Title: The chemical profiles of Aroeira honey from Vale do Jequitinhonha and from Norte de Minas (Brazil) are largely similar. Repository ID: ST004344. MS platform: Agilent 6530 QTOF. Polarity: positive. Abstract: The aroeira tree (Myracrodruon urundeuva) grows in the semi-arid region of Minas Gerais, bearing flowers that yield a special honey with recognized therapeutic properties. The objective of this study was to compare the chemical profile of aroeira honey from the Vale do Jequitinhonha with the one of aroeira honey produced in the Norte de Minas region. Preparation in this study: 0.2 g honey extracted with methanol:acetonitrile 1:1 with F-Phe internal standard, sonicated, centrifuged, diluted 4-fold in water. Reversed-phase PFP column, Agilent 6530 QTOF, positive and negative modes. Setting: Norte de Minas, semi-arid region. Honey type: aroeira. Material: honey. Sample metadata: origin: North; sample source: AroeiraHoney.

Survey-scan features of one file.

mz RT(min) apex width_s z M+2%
112.076 2.30 1.8e3 3 - -
288.110 2.30 1.6e3 7 - -
152.903 2.30 1.2e3 6 - -
224.112 2.31 3.2e3 4 - -
136.932 2.31 3.0e3 4 - -
131.929 2.31 2.8e3 5 - -
133.927 2.31 1.2e3 5 - -
294.116 2.31 1.0e3 9 - -
136.930 2.32 3.1e3 6 - -
118.921 2.32 2.5e3 6 - -
391.286 2.32 1.6e3 6 1 -
140.955 2.32 1.4e3 5 - -
120.954 2.33 1.5e3 5 - -
166.959 2.33 1.3e3 3 - -
441.801 2.33 1.2e3 5 - -
414.272 2.33 1.1e3 5 - -
134.893 2.33 9.8e2 5 - -
146.081 2.34 2.2e3 7 - -
138.964 2.34 2.1e3 6 - -
118.917 2.34 2.0e3 6 - -
100.933 2.34 1.7e3 6 - -
118.086 2.34 2.4e3 7 - -
128.951 2.34 2.3e3 8 - -
244.941 2.34 1.6e3 8 - -
122.060 2.34 1.1e3 7 - -
104.009 2.34 1.0e3 7 - -
100.956 2.34 1.0e3 7 - -
316.994 2.35 3.0e3 4 - -
113.964 2.35 1.8e3 6 - -
301.014 2.35 1.6e3 6 - -
161.061 2.35 1.1e3 7 - -
231.098 2.36 4.2e3 3 - -
413.267 2.36 3.9e3 7 - -
249.045 2.36 3.7e3 3 - -
414.048 2.36 3.5e3 2 - -
254.994 2.36 2.2e3 3 - -
332.966 2.36 2.0e3 3 - -
247.128 2.36 1.8e3 3 - -
309.053 2.36 1.6e3 4 - -
248.116 2.36 1.5e3 4 - -
